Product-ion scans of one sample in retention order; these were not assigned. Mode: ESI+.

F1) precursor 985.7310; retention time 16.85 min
97.064,3;
207.100,3;
616.357,3;
629.446,3;
636.469,2;
641.400,2;
656.502,4;
671.489,3;
673.503,2;
676.455,3;
685.454,2;
704.475,3;
708.362,3;
797.513,4;
829.613,5;
839.577,3;
843.604,2;
855.599,13;
856.595,5;
856.637,3;
856.749,3;
857.613,18;
858.615,5;
869.649,2;
897.643,8;
898.644,5;
967.720,9;
985.731,100

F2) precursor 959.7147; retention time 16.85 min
190.072,3;
276.201,2;
337.159,2;
367.215,4;
405.248,2;
463.268,3;
661.469,3;
692.526,3;
699.510,3;
703.468,4;
706.495,3;
785.580,3;
790.588,3;
819.482,3;
819.590,3;
820.597,3;
825.582,2;
829.580,9;
829.611,4;
830.620,10;
831.596,6;
832.601,3;
857.602,4;
871.628,20;
872.634,3;
941.708,15;
942.707,3;
959.714,100

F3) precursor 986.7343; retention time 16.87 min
107.084,4;
199.052,3;
295.068,4;
353.238,3;
379.169,3;
440.294,3;
444.244,4;
450.190,4;
601.358,5;
695.482,6;
729.484,3;
731.495,3;
812.581,4;
830.615,8;
839.630,3;
846.611,3;
856.601,14;
857.603,9;
857.635,4;
858.615,12;
879.604,3;
898.649,11;
918.710,2;
926.648,4;
926.704,3;
968.729,14;
969.725,5;
986.734,100

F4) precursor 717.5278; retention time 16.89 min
69.071,2;
107.087,2;
119.084,3;
153.165,3;
207.097,3;
240.061,3;
305.133,2;
377.164,2;
381.301,3;
403.281,3;
433.221,2;
433.260,2;
435.265,3;
436.275,2;
495.402,3;
527.369,7;
557.351,2;
559.441,2;
587.391,100;
588.394,8;
589.419,2;
619.435,2;
629.437,4;
649.529,2;
657.506,16;
658.507,3;
699.522,5;
717.531,13

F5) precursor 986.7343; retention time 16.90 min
355.179,3;
380.180,4;
448.240,5;
489.355,3;
519.360,3;
575.399,3;
634.430,4;
656.491,5;
662.432,4;
678.492,2;
689.495,3;
745.517,3;
798.593,4;
815.595,3;
829.603,5;
834.617,3;
838.578,5;
855.584,5;
856.597,17;
857.605,7;
857.644,10;
858.612,14;
859.627,3;
888.586,5;
898.645,9;
899.654,6;
968.725,7;
986.737,100

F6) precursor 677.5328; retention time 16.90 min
79.016,21;
97.100,18;
107.083,17;
110.032,17;
138.028,25;
139.035,35;
151.037,18;
153.126,19;
155.032,12;
167.145,16;
183.095,19;
195.060,17;
195.098,19;
198.049,39;
211.059,42;
223.131,52;
309.160,16;
334.281,13;
363.287,49;
395.264,12;
435.308,90;
449.327,28;
463.337,26;
505.387,18;
535.409,15;
547.395,100;
659.520,46;
677.531,75

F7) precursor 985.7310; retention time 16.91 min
533.346,3;
625.442,2;
627.425,2;
629.396,4;
631.418,3;
671.480,3;
716.481,3;
727.473,2;
732.508,3;
743.500,2;
761.469,2;
803.605,2;
815.591,3;
816.603,4;
824.604,3;
831.586,2;
843.596,3;
855.591,14;
856.601,5;
856.637,9;
857.611,10;
885.642,3;
886.631,2;
897.644,13;
898.645,3;
967.719,16;
968.727,4;
985.730,100

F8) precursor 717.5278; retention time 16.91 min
181.047,7;
187.072,5;
207.098,12;
209.075,5;
239.125,7;
248.058,7;
251.122,4;
277.213,4;
310.130,4;
349.126,9;
374.283,9;
377.225,8;
403.275,4;
433.251,4;
445.329,6;
477.330,14;
490.324,5;
544.329,4;
585.418,4;
587.391,100;
588.397,15;
588.432,11;
601.447,4;
629.437,21;
630.490,5;
649.481,4;
657.505,20;
699.515,9

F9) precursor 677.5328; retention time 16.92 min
79.015,6;
95.085,2;
109.099,2;
138.028,5;
139.037,5;
153.050,2;
181.079,2;
198.050,8;
207.098,3;
211.056,12;
223.133,3;
267.118,2;
279.116,2;
347.254,3;
351.212,2;
363.287,4;
393.260,3;
420.260,2;
435.308,4;
450.323,2;
463.340,4;
477.354,6;
517.348,2;
535.394,2;
547.396,100;
547.487,2;
548.402,5;
659.519,6

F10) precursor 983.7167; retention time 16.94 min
149.132,7;
219.132,4;
249.147,5;
291.119,4;
333.202,7;
443.240,4;
489.279,4;
577.368,7;
577.405,4;
613.368,4;
659.485,5;
669.469,4;
721.439,4;
780.565,4;
810.648,5;
814.585,5;
823.601,6;
837.617,6;
838.631,6;
853.580,15;
854.620,7;
855.594,9;
871.617,3;
895.624,8;
896.631,6;
923.687,6;
965.695,6;
983.716,100

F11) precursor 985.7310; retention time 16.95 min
266.144,3;
395.253,2;
397.237,2;
524.296,3;
535.356,3;
585.374,4;
647.413,3;
671.478,3;
689.505,3;
732.510,5;
785.556,3;
801.586,5;
810.630,3;
829.603,3;
855.593,5;
855.630,10;
856.637,10;
857.611,4;
857.641,3;
867.635,3;
870.653,2;
873.627,3;
897.637,18;
914.647,4;
925.702,4;
967.721,5;
968.722,3;
985.731,100

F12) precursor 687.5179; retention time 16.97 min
175.071,2;
191.143,5;
195.096,2;
249.108,3;
289.199,2;
301.212,1;
310.259,2;
337.276,5;
339.289,4;
345.206,2;
361.233,4;
361.272,2;
392.283,2;
417.263,3;
507.339,3;
579.854,2;
587.418,1;
619.434,2;
627.496,9;
641.511,100;
641.877,2;
642.513,12;
642.932,1;
643.526,2;
687.513,21

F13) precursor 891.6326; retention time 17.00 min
70.064,4;
138.028,11;
141.051,7;
185.042,4;
198.049,5;
227.141,4;
313.127,5;
407.167,5;
431.204,5;
582.424,6;
591.418,5;
695.482,6;
763.546,7;
765.527,73;
766.528,16;
767.544,5;
803.580,13;
804.586,18;
805.559,67;
806.564,13;
817.588,7;
821.589,4;
823.529,13;
845.589,48;
846.596,5;
873.624,28;
874.624,6;
891.631,100

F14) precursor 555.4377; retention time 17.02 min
81.067,39;
107.047,26;
159.119,59;
215.103,94;
243.147,32;
312.999,3;
471.010,10;
555.435,100

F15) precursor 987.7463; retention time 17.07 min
171.062,2;
337.238,4;
361.268,4;
393.262,2;
492.264,3;
502.331,2;
504.306,3;
505.345,3;
561.377,3;
591.391,3;
657.435,3;
687.481,2;
703.589,2;
705.491,2;
709.499,3;
714.508,2;
731.507,6;
732.505,2;
784.613,2;
815.592,3;
829.607,2;
857.613,17;
859.617,3;
885.639,2;
899.656,3;
927.659,3;
969.732,5;
987.745,100

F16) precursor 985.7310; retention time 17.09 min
135.115,4;
305.137,3;
338.180,3;
394.263,3;
420.249,3;
473.359,2;
617.514,3;
655.478,2;
659.441,2;
671.482,4;
729.499,3;
757.568,2;
759.460,3;
782.610,3;
797.585,3;
810.630,2;
827.601,3;
836.630,3;
837.584,4;
855.596,8;
856.603,5;
856.635,3;
857.608,19;
858.615,5;
858.642,3;
951.732,2;
967.726,3;
985.731,100

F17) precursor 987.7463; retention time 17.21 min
207.094,2;
334.178,1;
433.220,1;
543.365,2;
559.358,1;
573.374,1;
589.366,1;
601.373,2;
608.411,1;
615.386,1;
655.485,2;
687.484,1;
703.475,11;
715.475,4;
743.467,1;
756.523,1;
784.613,4;
799.600,3;
815.602,2;
831.545,2;
839.600,7;
840.602,1;
845.604,2;
856.604,2;
857.611,23;
858.621,4;
969.734,3;
987.745,100

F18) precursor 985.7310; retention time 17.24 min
67.053,1;
227.127,1;
307.152,1;
319.223,3;
375.178,1;
487.370,2;
499.339,1;
501.355,2;
541.349,2;
575.393,1;
657.442,1;
659.523,1;
671.437,1;
671.484,5;
683.446,3;
683.473,1;
701.460,14;
715.507,1;
718.489,2;
782.602,1;
813.583,1;
825.651,2;
837.583,3;
855.596,19;
856.597,3;
883.621,1;
967.722,3;
985.730,100

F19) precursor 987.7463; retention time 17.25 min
251.127,1;
461.249,1;
520.368,1;
543.365,3;
549.338,1;
577.375,1;
602.370,1;
618.375,2;
619.387,2;
653.482,1;
673.470,2;
685.463,5;
703.476,12;
704.476,2;
715.469,2;
715.504,2;
727.476,2;
784.618,4;
811.603,1;
815.598,3;
839.600,5;
840.604,2;
845.615,1;
856.599,2;
857.612,27;
858.615,8;
969.733,3;
987.746,100

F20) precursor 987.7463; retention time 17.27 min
321.205,2;
405.223,1;
445.217,1;
461.290,1;
464.376,1;
559.361,2;
559.399,1;
573.373,1;
597.406,1;
602.375,2;
645.471,1;
685.461,3;
702.463,2;
703.477,7;
727.475,1;
761.483,3;
784.621,3;
797.591,2;
815.603,2;
839.607,3;
845.609,2;
857.610,30;
858.617,7;
859.624,2;
859.654,1;
899.646,2;
969.735,6;
987.746,100

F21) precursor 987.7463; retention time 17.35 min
119.843,2;
230.087,2;
259.132,2;
379.230,2;
429.228,2;
488.373,2;
534.365,3;
644.474,2;
673.502,4;
689.400,2;
703.499,2;
715.462,2;
727.474,9;
743.471,7;
745.529,2;
761.477,3;
839.599,8;
840.601,2;
842.627,2;
856.593,3;
857.611,36;
858.612,6;
859.626,3;
865.620,2;
880.650,2;
899.657,2;
969.735,8;
987.746,100

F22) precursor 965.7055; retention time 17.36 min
599.383,8;
635.467,7;
653.474,7;
672.450,7;
680.491,7;
685.470,8;
696.491,6;
712.487,11;
725.497,26;
737.500,8;
748.528,12;
759.510,11;
760.527,7;
764.597,10;
765.528,12;
789.527,31;
807.571,7;
818.610,7;
835.574,9;
835.605,7;
836.616,11;
853.612,6;
859.605,23;
860.606,8;
877.616,87;
878.619,32;
947.692,25;
965.703,100

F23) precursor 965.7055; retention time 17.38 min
333.203,8;
431.234,7;
485.358,10;
525.387,9;
627.416,8;
641.436,11;
653.477,19;
707.484,11;
708.490,15;
725.496,22;
737.499,10;
747.518,9;
748.519,12;
764.592,18;
765.529,21;
789.525,26;
835.604,10;
836.572,8;
836.612,10;
837.593,9;
859.606,18;
865.607,8;
877.618,98;
878.620,31;
929.688,8;
930.683,11;
947.698,33;
965.704,100

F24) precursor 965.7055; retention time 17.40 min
440.949,9;
529.348,10;
557.377,9;
571.356,9;
643.455,12;
653.473,16;
654.475,13;
707.483,9;
724.519,13;
725.494,19;
726.502,11;
739.510,10;
747.514,12;
748.520,14;
749.532,9;
765.524,34;
789.522,12;
825.585,9;
835.603,22;
836.612,31;
837.589,8;
853.618,11;
859.604,21;
860.608,10;
877.617,99;
878.624,30;
947.694,28;
965.705,100

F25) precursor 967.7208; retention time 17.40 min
126.099,3;
128.137,3;
139.061,2;
216.186,3;
332.190,2;
363.254,2;
527.392,2;
532.333,3;
557.455,2;
561.368,2;
572.593,2;
641.443,2;
697.458,2;
714.496,4;
781.592,3;
795.552,3;
823.599,5;
825.617,3;
837.616,2;
838.616,4;
839.604,4;
855.631,3;
879.626,14;
881.653,2;
934.718,2;
949.592,3;
949.716,5;
967.718,100

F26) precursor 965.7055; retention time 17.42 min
415.281,7;
434.259,8;
449.252,7;
515.295,9;
557.380,7;
565.385,10;
585.387,8;
600.395,17;
615.337,7;
653.471,17;
669.465,8;
684.493,8;
705.513,8;
720.532,8;
723.478,14;
723.515,18;
724.526,7;
725.496,14;
735.512,10;
739.515,7;
747.515,8;
765.526,19;
835.610,17;
836.612,20;
837.589,9;
877.616,38;
947.688,12;
965.706,100

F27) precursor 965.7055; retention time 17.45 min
81.069,10;
207.138,7;
419.204,7;
500.316,8;
525.384,8;
557.380,8;
573.372,7;
583.347,6;
595.396,7;
600.397,7;
601.434,7;
613.406,12;
627.426,11;
666.489,7;
705.510,6;
723.468,8;
724.526,10;
748.516,11;
749.539,6;
819.601,6;
821.591,7;
836.617,7;
837.585,8;
859.606,7;
877.617,15;
877.648,8;
947.696,8;
965.704,100

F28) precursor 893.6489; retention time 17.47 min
95.011,8;
138.028,5;
207.135,5;
407.168,5;
513.333,7;
581.418,14;
597.486,6;
626.416,4;
654.431,10;
667.456,7;
735.524,5;
750.511,4;
753.540,8;
763.553,11;
764.557,56;
765.553,7;
765.934,4;
777.551,4;
781.557,4;
793.558,4;
805.560,100;
806.564,16;
806.629,4;
833.594,6;
875.634,41;
876.649,17;
877.644,5;
893.649,98

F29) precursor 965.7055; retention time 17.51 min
93.071,7;
237.112,7;
251.129,6;
264.096,8;
541.389,6;
583.356,6;
613.482,6;
641.488,6;
653.435,8;
654.476,8;
668.458,12;
669.471,10;
685.464,26;
697.461,10;
699.479,7;
725.497,20;
749.496,26;
750.505,10;
765.486,8;
819.573,27;
837.584,100;
838.593,10;
859.596,8;
877.615,17;
878.622,13;
919.661,6;
947.689,15;
965.703,93

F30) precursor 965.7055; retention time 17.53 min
501.350,8;
525.356,9;
557.379,10;
669.467,13;
685.466,39;
686.463,7;
697.462,10;
707.483,8;
708.492,23;
709.464,8;
723.482,8;
725.493,33;
737.496,11;
749.495,32;
765.492,8;
804.588,8;
819.574,36;
820.571,8;
835.573,7;
835.598,14;
837.586,100;
838.590,28;
839.602,9;
862.629,7;
877.619,48;
919.668,9;
947.697,14;
965.708,87

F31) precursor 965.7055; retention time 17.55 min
420.208,8;
573.334,10;
597.379,23;
667.452,13;
669.475,16;
683.454,9;
685.465,17;
697.463,9;
707.448,11;
707.488,10;
708.492,16;
709.500,9;
725.496,98;
726.497,16;
737.497,12;
738.503,10;
749.495,51;
765.489,17;
819.578,25;
835.567,9;
837.583,100;
838.588,25;
859.599,8;
865.612,9;
877.614,24;
879.625,12;
947.700,22;
965.708,79

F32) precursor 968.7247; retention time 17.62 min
249.108,3;
355.280,4;
417.257,3;
541.354,2;
547.394,3;
558.343,2;
615.381,2;
643.453,2;
655.489,2;
656.484,2;
699.473,2;
713.490,4;
714.503,4;
738.536,2;
755.549,3;
770.551,3;
796.580,3;
797.586,8;
798.603,5;
827.595,3;
838.595,4;
838.625,5;
839.601,14;
840.603,4;
880.628,2;
950.711,5;
951.727,6;
968.725,100

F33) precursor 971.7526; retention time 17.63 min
263.120,1;
321.236,1;
362.271,1;
366.165,1;
501.353,1;
503.373,1;
562.379,1;
573.374,1;
617.429,1;
657.507,4;
673.496,1;
699.508,1;
715.476,1;
716.479,2;
716.520,2;
799.604,6;
800.611,2;
801.610,1;
817.537,1;
817.616,2;
818.621,1;
829.623,3;
840.602,1;
841.615,19;
842.622,3;
953.743,5;
954.750,1;
971.751,100

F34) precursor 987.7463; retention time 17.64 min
224.140,4;
226.954,3;
233.150,2;
337.160,4;
513.379,2;
580.359,3;
586.384,3;
588.438,2;
602.370,2;
627.460,4;
662.301,3;
673.504,3;
725.500,2;
727.506,2;
731.468,3;
761.476,2;
787.671,2;
803.587,2;
833.008,2;
857.611,12;
858.615,4;
858.652,10;
859.655,3;
899.652,4;
900.661,3;
911.576,3;
969.735,5;
987.746,100

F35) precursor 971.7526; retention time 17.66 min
234.156,1;
321.205,1;
503.369,1;
533.343,1;
533.387,1;
588.398,1;
603.384,2;
617.437,1;
645.436,1;
657.506,3;
673.504,1;
684.452,1;
685.463,1;
715.491,1;
716.518,2;
729.524,1;
759.504,1;
799.607,4;
800.613,1;
817.617,2;
829.615,2;
841.617,13;
842.618,3;
925.714,1;
926.715,1;
953.743,5;
954.745,1;
971.751,100

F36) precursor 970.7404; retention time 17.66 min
193.081,1;
319.224,2;
337.173,1;
361.272,1;
433.300,1;
479.312,1;
479.379,1;
547.360,1;
629.445,1;
716.508,1;
729.515,2;
741.530,1;
769.525,1;
770.584,1;
798.592,2;
799.604,3;
800.615,2;
816.594,1;
829.614,1;
839.599,4;
840.606,17;
841.618,6;
882.642,1;
883.646,1;
951.728,1;
952.731,7;
953.748,3;
970.741,100

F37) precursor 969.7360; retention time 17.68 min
319.224,1;
344.193,1;
374.237,1;
419.271,1;
571.358,1;
627.392,1;
629.403,1;
655.453,1;
655.490,1;
656.493,1;
671.444,1;
673.501,1;
699.479,1;
714.499,1;
727.512,1;
769.555,1;
784.584,1;
797.593,2;
798.595,1;
815.596,1;
827.600,1;
838.594,1;
839.603,27;
840.606,6;
923.797,1;
951.726,3;
952.732,1;
969.737,100

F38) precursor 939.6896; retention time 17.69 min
192.110,7;
207.100,10;
239.121,6;
485.277,8;
501.356,10;
501.391,8;
598.428,7;
629.472,13;
645.471,15;
683.450,7;
683.518,8;
684.482,7;
699.276,6;
701.495,23;
725.494,12;
725.532,9;
726.312,8;
741.518,13;
759.499,9;
765.523,7;
795.575,13;
811.569,14;
813.586,16;
821.592,10;
851.602,17;
894.642,9;
921.677,8;
939.695,100

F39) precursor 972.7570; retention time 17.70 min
179.138,1;
323.144,1;
435.302,1;
506.313,1;
543.366,1;
545.380,1;
563.386,1;
657.506,1;
658.513,2;
659.486,1;
659.512,1;
689.492,1;
715.531,1;
716.474,1;
772.579,1;
787.611,1;
800.567,1;
800.610,2;
829.613,1;
830.621,1;
840.603,1;
841.616,6;
842.618,24;
843.620,3;
859.622,1;
912.677,1;
954.746,3;
972.756,100

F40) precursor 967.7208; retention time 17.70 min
324.147,1;
419.202,1;
450.251,1;
653.473,2;
669.439,1;
670.468,1;
671.488,3;
710.474,1;
711.468,2;
712.477,2;
723.511,1;
725.491,2;
731.531,1;
752.513,1;
769.551,1;
837.585,27;
838.587,3;
838.625,2;
839.601,3;
840.608,2;
867.618,2;
879.632,5;
880.622,3;
881.642,1;
921.676,2;
949.707,7;
950.716,2;
967.721,100

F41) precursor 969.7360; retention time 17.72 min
169.159,1;
319.224,1;
368.211,1;
541.345,1;
543.360,1;
545.373,1;
561.375,1;
573.412,1;
615.382,1;
655.492,1;
673.508,1;
676.455,1;
713.468,1;
725.458,1;
727.508,1;
797.591,1;
798.599,1;
827.600,2;
838.587,2;
839.601,34;
840.606,6;
841.619,1;
842.646,1;
853.612,1;
881.642,2;
951.726,3;
952.729,2;
969.736,100

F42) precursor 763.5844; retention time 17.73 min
120.962,3;
121.062,2;
161.130,1;
333.202,4;
335.220,6;
341.209,3;
367.208,20;
395.279,1;
429.372,1;
451.355,4;
453.364,1;
467.348,1;
468.355,2;
524.375,1;
567.355,1;
568.424,1;
591.442,1;
603.477,2;
617.483,1;
635.465,39;
636.084,3;
636.469,3;
675.526,2;
695.567,1;
701.574,3;
703.522,2;
717.568,2;
763.585,100

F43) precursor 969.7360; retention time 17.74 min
307.111,1;
319.222,1;
465.752,1;
485.352,1;
530.361,1;
655.487,1;
656.426,1;
687.484,1;
689.486,1;
713.501,1;
727.518,1;
743.526,1;
757.483,1;
769.552,1;
797.586,1;
810.601,1;
827.604,1;
828.601,1;
829.625,1;
838.599,1;
839.600,29;
840.605,6;
841.614,1;
881.641,3;
882.648,1;
951.726,4;
952.730,1;
969.737,100

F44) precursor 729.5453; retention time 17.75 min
183.100,1;
263.123,1;
266.325,1;
319.227,7;
331.189,2;
335.219,2;
392.286,3;
429.273,3;
433.307,100;
434.309,9;
445.287,3;
447.280,3;
451.262,2;
472.339,2;
475.300,5;
541.455,1;
617.453,1;
629.508,2;
661.593,2;
688.441,2;
711.536,4;
729.546,72

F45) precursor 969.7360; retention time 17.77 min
160.084,1;
229.153,1;
431.281,1;
485.358,1;
523.324,1;
546.382,1;
559.355,1;
643.454,1;
647.450,1;
655.486,1;
687.483,1;
716.521,1;
729.523,1;
743.540,1;
769.554,1;
784.572,1;
798.600,1;
810.593,1;
815.596,1;
827.606,2;
839.599,25;
840.605,6;
856.605,1;
881.647,3;
882.643,1;
951.724,6;
952.729,1;
969.735,100

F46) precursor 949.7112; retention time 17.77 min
70.037,2;
268.181,3;
473.257,2;
485.356,2;
653.476,6;
669.468,4;
709.505,2;
710.506,2;
779.583,3;
780.551,3;
780.615,2;
797.590,3;
809.591,3;
819.562,2;
819.604,4;
820.620,11;
824.608,3;
833.586,2;
833.623,3;
837.620,2;
860.608,3;
860.642,3;
861.619,29;
862.621,8;
878.621,2;
931.701,20;
932.701,10;
949.709,100

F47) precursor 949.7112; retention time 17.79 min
79.054,2;
583.400,2;
599.390,2;
637.477,6;
653.474,6;
669.472,3;
669.498,3;
696.488,5;
708.487,2;
709.506,3;
779.580,4;
780.585,7;
797.591,2;
798.595,3;
809.586,6;
819.610,4;
820.616,13;
821.617,2;
831.610,4;
833.629,3;
837.618,8;
860.609,2;
861.622,39;
862.624,8;
931.701,20;
932.705,8;
933.713,2;
949.711,100

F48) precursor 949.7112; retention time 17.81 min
335.220,1;
485.356,2;
501.352,2;
557.383,2;
637.483,6;
653.474,2;
669.471,4;
696.497,4;
709.505,2;
763.541,2;
765.564,2;
779.577,6;
780.589,5;
781.595,2;
795.567,2;
797.593,5;
809.592,6;
819.610,5;
820.619,16;
831.614,2;
837.624,4;
849.623,2;
860.612,2;
861.622,36;
862.625,6;
931.699,21;
932.701,10;
949.711,100

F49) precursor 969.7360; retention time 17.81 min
229.155,1;
319.227,1;
520.364,1;
543.372,1;
641.509,1;
657.497,1;
673.495,1;
687.479,2;
689.491,1;
712.482,1;
715.506,1;
716.517,1;
729.527,1;
825.621,1;
827.556,1;
828.608,1;
838.591,1;
839.601,15;
840.607,4;
840.641,4;
841.624,1;
867.629,1;
881.645,6;
882.647,2;
909.585,1;
951.723,7;
952.732,1;
969.737,100

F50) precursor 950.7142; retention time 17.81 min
119.882,2;
356.438,2;
410.385,2;
614.413,2;
638.487,3;
669.464,2;
670.473,2;
695.483,2;
697.493,6;
710.509,3;
752.551,2;
766.565,4;
780.584,5;
781.588,5;
799.600,3;
810.594,5;
820.610,5;
821.623,19;
838.627,8;
850.622,3;
861.617,5;
862.624,36;
863.628,12;
879.625,3;
882.656,2;
932.702,21;
933.705,4;
950.713,100

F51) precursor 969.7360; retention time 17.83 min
193.084,1;
237.106,1;
249.109,1;
277.139,1;
443.272,1;
463.292,2;
521.374,1;
602.411,1;
606.407,1;
655.487,1;
673.502,1;
687.470,1;
714.512,2;
729.523,2;
743.544,1;
783.575,2;
783.604,1;
785.587,2;
800.559,1;
800.597,1;
827.596,1;
839.602,13;
840.640,5;
841.607,2;
841.641,1;
881.643,5;
951.721,6;
969.736,100

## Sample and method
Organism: Austrobuxus carunculatus
Preparation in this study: Fruit extracted with ethyl acetate; Agilent 6540 Q-TOF LC-MS/MS, DDA, positive ionisation.
Sample: method: Agilent 6540 Q-TOF, DDA, positive mode; extract: ethyl acetate; material: fruit
Study: Austrobuxus carunculatus submission
Accession: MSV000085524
